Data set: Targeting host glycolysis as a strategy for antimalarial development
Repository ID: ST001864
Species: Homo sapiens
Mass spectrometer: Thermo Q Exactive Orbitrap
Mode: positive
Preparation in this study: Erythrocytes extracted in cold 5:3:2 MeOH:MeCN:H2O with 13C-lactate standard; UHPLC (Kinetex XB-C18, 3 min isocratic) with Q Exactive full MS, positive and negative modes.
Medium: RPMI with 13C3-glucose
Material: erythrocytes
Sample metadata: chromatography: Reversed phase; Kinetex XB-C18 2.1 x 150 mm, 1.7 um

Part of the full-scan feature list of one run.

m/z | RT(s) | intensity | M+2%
782.732 | 69 | 6.4e5 | -
816.678 | 69 | 6.3e5 | -
158.165 | 69 | 6.2e5 | -
564.795 | 69 | 6.2e5 | -
832.653 | 69 | 5.9e5 | -
866.693 | 69 | 5.1e5 | -
278.869 | 69 | 4.7e5 | -
696.678 | 69 | 4.5e5 | -
716.743 | 69 | 4.4e5 | -
231.988 | 69 | 4.0e5 | -
227.115 | 69 | 3.7e5 | -
376.806 | 69 | 3.7e5 | -
884.666 | 69 | 3.6e5 | -
261.052 | 69 | 3.4e5 | -
284.137 | 69 | 3.4e5 | -
244.923 | 69 | 3.1e5 | -
328.884 | 69 | 2.6e5 | -
898.641 | 69 | 2.5e5 | -
868.692 | 69 | 2.4e5 | -
122.925 | 69 | 7.0e7 | 15
206.886 | 69 | 1.8e7 | 22
236.079 | 69 | 3.9e6 | -
317.115 | 69 | 1.6e6 | -
84.912 | 69 | 1.6e6 | -
255.135 | 69 | 1.2e6 | -
213.075 | 69 | 9.0e5 | -
166.951 | 69 | 8.2e5 | -
251.031 | 69 | 7.5e5 | -
86.909 | 69 | 6.9e5 | -
235.057 | 69 | 6.1e5 | -
126.921 | 69 | 3.9e5 | -
325.177 | 69 | 3.6e5 | -
246.181 | 69 | 3.6e5 | -
249.052 | 69 | 2.8e5 | -
626.692 | 69 | 2.7e5 | -
210.882 | 69 | 2.7e5 | -
197.101 | 69 | 2.6e5 | -
150.977 | 69 | 2.6e5 | -
277.061 | 70 | 2.6e8 | 9
315.017 | 70 | 6.1e7 | 16
299.043 | 70 | 3.5e7 | 9
398.979 | 70 | 1.0e7 | -
383.005 | 70 | 9.0e6 | -
466.966 | 70 | 5.1e6 | -
283.070 | 70 | 4.4e6 | -
222.988 | 70 | 4.3e6 | -
450.992 | 70 | 4.0e6 | -
296.066 | 70 | 3.4e6 | -
367.031 | 70 | 3.1e6 | -
482.940 | 70 | 2.7e6 | -
550.927 | 70 | 2.7e6 | -
357.249 | 70 | 2.6e6 | -
400.976 | 70 | 2.5e6 | -
534.954 | 70 | 2.4e6 | -
618.915 | 70 | 1.8e6 | -
385.002 | 70 | 1.5e6 | -
702.876 | 70 | 1.4e6 | -
634.889 | 70 | 1.3e6 | -
686.902 | 70 | 1.2e6 | -
518.980 | 70 | 1.2e6 | -
602.941 | 70 | 1.2e6 | -
435.018 | 70 | 1.1e6 | -
718.850 | 70 | 9.7e5 | -
281.055 | 70 | 9.0e5 | -
552.925 | 70 | 8.7e5 | -
208.972 | 70 | 8.7e5 | -
374.937 | 70 | 6.3e5 | -
670.928 | 70 | 5.6e5 | -
181.961 | 70 | 5.6e5 | -
198.124 | 70 | 5.6e5 | -
192.999 | 70 | 5.0e5 | -
253.120 | 70 | 3.9e5 | -
239.106 | 71 | 3.1e8 | 4
261.088 | 71 | 8.0e7 | 4
477.204 | 71 | 3.5e7 | 7
104.107 | 71 | 2.8e7 | -
515.160 | 71 | 1.0e7 | -
499.186 | 71 | 7.8e6 | -
175.119 | 71 | 7.2e6 | -
185.032 | 71 | 5.0e6 | -
179.128 | 71 | 4.3e6 | -
385.175 | 71 | 4.1e6 | -
591.072 | 71 | 3.9e6 | -
575.098 | 71 | 3.7e6 | -
169.058 | 71 | 3.3e6 | -
537.142 | 71 | 2.8e6 | -
207.014 | 71 | 2.7e6 | -
559.124 | 71 | 2.2e6 | -
553.116 | 71 | 2.0e6 | -
200.068 | 71 | 1.9e6 | -
240.104 | 71 | 1.8e6 | -
185.128 | 71 | 1.4e6 | -
280.092 | 71 | 1.0e6 | -
244.018 | 71 | 1.0e6 | -
241.008 | 71 | 9.3e5 | -
191.040 | 71 | 8.2e5 | -
256.983 | 71 | 6.2e5 | -
224.986 | 71 | 5.9e5 | -
155.043 | 71 | 5.2e5 | -
305.998 | 71 | 5.1e5 | -
201.933 | 71 | 4.4e5 | -
233.078 | 71 | 4.1e5 | -
118.086 | 71 | 1.4e8 | -
156.042 | 71 | 6.3e7 | -
206.063 | 71 | 3.7e7 | -
203.052 | 71 | 3.4e7 | -
222.036 | 71 | 3.0e7 | -
219.026 | 71 | 2.7e7 | 7
162.112 | 71 | 2.7e7 | -
147.076 | 71 | 2.4e7 | -
140.068 | 71 | 2.2e7 | -
130.050 | 71 | 1.6e7 | -
90.056 | 71 | 7.9e6 | -
74.061 | 71 | 6.7e6 | -
114.067 | 71 | 4.4e6 | -
84.045 | 71 | 3.7e6 | -
120.066 | 71 | 3.3e6 | -
133.061 | 71 | 2.5e6 | -
176.103 | 71 | 2.4e6 | -
159.076 | 71 | 2.2e6 | -
224.035 | 71 | 2.0e6 | -
106.050 | 71 | 1.9e6 | -
160.097 | 71 | 1.7e6 | -
76.040 | 71 | 1.2e6 | -
113.108 | 71 | 9.5e5 | -
184.090 | 71 | 8.9e5 | -
198.053 | 71 | 4.8e5 | -
132.077 | 72 | 3.9e8 | -
116.071 | 72 | 4.3e7 | -
146.117 | 72 | 1.5e7 | -
129.066 | 72 | 1.3e7 | -
160.133 | 72 | 9.7e6 | -
170.033 | 72 | 7.9e6 | -
192.159 | 72 | 5.3e6 | -
133.074 | 72 | 4.2e6 | -
70.066 | 72 | 3.0e6 | -
260.053 | 72 | 2.5e6 | -
149.023 | 72 | 2.2e6 | -
242.642 | 72 | 2.1e6 | -
102.055 | 72 | 1.3e6 | -
188.128 | 72 | 1.1e6 | -
152.022 | 72 | 6.8e5 | -
214.141 | 72 | 5.3e5 | -
204.123 | 72 | 2.5e7 | -
144.102 | 72 | 8.0e6 | -
182.058 | 72 | 3.9e6 | -
268.051 | 72 | 2.1e6 | -
186.112 | 72 | 1.4e6 | -
370.175 | 72 | 9.1e5 | -
427.911 | 72 | 5.3e5 | -
101.004 | 73 | 1.4e8 | 4
132.102 | 73 | 1.1e8 | -
249.243 | 73 | 1.1e8 | -
249.494 | 73 | 7.3e7 | -
285.610 | 73 | 3.0e7 | -
116.977 | 73 | 2.9e7 | 7
123.055 | 73 | 2.2e7 | -
331.988 | 73 | 2.0e7 | -
182.081 | 73 | 1.4e7 | -
150.058 | 73 | 1.3e7 | -
241.154 | 73 | 1.2e7 | -
179.017 | 73 | 1.1e7 | 10
230.096 | 73 | 1.0e7 | -
72.082 | 73 | 8.6e6 | -
229.155 | 73 | 6.5e6 | -
81.026 | 73 | 5.9e6 | -
249.996 | 73 | 5.1e6 | -
218.139 | 73 | 5.1e6 | -
497.479 | 73 | 5.0e6 | -
136.076 | 73 | 4.7e6 | -
375.223 | 73 | 4.7e6 | -
341.320 | 73 | 4.0e6 | -
291.269 | 73 | 3.6e6 | -
153.139 | 73 | 3.6e6 | -
290.597 | 73 | 3.2e6 | -
252.575 | 73 | 3.2e6 | -
140.143 | 73 | 3.0e6 | -
137.046 | 73 | 3.0e6 | -
358.343 | 73 | 3.0e6 | -
165.055 | 73 | 2.9e6 | -
290.270 | 73 | 2.7e6 | -
271.656 | 73 | 2.7e6 | -
256.242 | 73 | 2.5e6 | -
210.116 | 73 | 2.3e6 | -
133.032 | 73 | 2.2e6 | -
279.424 | 73 | 2.1e6 | -
186.106 | 73 | 1.6e6 | -
138.018 | 73 | 1.4e6 | -
102.003 | 73 | 1.4e6 | -
861.135 | 73 | 1.4e6 | -
285.926 | 73 | 1.4e6 | -
134.027 | 73 | 1.3e6 | -
861.385 | 73 | 1.3e6 | -
300.601 | 73 | 1.2e6 | -
468.194 | 73 | 1.0e6 | -
294.282 | 73 | 9.8e5 | -
174.149 | 73 | 5.9e5 | -
617.030 | 73 | 5.5e5 | -
252.747 | 73 | 5.0e5 | -
855.790 | 73 | 4.7e5 | -
